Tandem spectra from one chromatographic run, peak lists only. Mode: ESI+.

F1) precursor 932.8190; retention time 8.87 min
mz,intensity
277.2160,5
491.3730,12
597.4863,5
603.5346,44
615.4985,100
773.6294,48
877.7272,15
879.7427,13
897.7538,83
912.7410,10

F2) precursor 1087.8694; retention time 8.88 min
mz,intensity
369.3514,47
370.3550,28
603.5341,34
615.4974,67
680.5691,13
697.5915,27
773.6264,40
897.7526,46
932.7902,100
1087.8717,25

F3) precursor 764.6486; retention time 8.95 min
mz,intensity
88.1129,3
252.2683,9
264.2684,89
282.2787,13
368.3897,3
602.6226,5
614.6226,15
632.6326,100
650.6429,10
764.6495,56

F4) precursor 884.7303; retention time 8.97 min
mz,intensity
277.2165,10
573.4879,27
587.4668,23
589.4818,4
611.4664,6
613.4820,32
839.7100,17
867.7083,100
874.7443,12
884.7214,92

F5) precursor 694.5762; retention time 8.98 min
mz,intensity
264.2681,4
291.1945,3
309.2052,7
369.3510,33
579.5326,16
614.6202,2
632.6314,21
672.6253,100
677.5493,6
694.5729,14

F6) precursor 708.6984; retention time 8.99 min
mz,intensity
59.0620,13
291.1934,7
309.2062,10
369.3507,72
579.5316,40
632.6319,19
672.6241,100
677.5463,14
694.5710,25
708.6946,43

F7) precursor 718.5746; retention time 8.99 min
mz,intensity
369.3504,100
579.5344,29
632.6345,15
672.6248,83
677.5519,11
694.5742,17
701.5480,11
708.6160,57
708.6946,54
718.5805,52

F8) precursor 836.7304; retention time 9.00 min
mz,intensity
369.3511,26
523.4705,39
545.4552,22
573.4861,20
672.6237,16
708.6143,11
708.6941,12
718.5782,15
801.6948,100
836.7272,48

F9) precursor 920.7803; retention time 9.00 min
mz,intensity
523.4694,37
545.4541,22
573.4856,22
591.5327,14
603.4976,10
615.4962,18
783.6846,14
801.6935,100
836.7269,63
885.7525,22

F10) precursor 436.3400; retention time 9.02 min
mz,intensity
121.0301,2
149.0237,100
167.0344,10
191.0695,3
209.0810,4
279.1605,5
391.2831,13
436.3400,1

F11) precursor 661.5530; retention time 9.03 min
mz,intensity
147.1168,9
149.0228,47
167.0347,11
209.0829,8
367.3381,15
369.3519,100
381.3119,17
391.2847,25
478.3874,13
661.5548,59

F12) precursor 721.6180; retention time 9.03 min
mz,intensity
59.0631,7
147.1162,6
149.0233,13
369.3499,100
370.3562,9
381.3155,17
391.2845,13
478.3886,10
661.5525,51
721.6078,18

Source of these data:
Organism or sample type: Homo sapiens
Material: plasma
Data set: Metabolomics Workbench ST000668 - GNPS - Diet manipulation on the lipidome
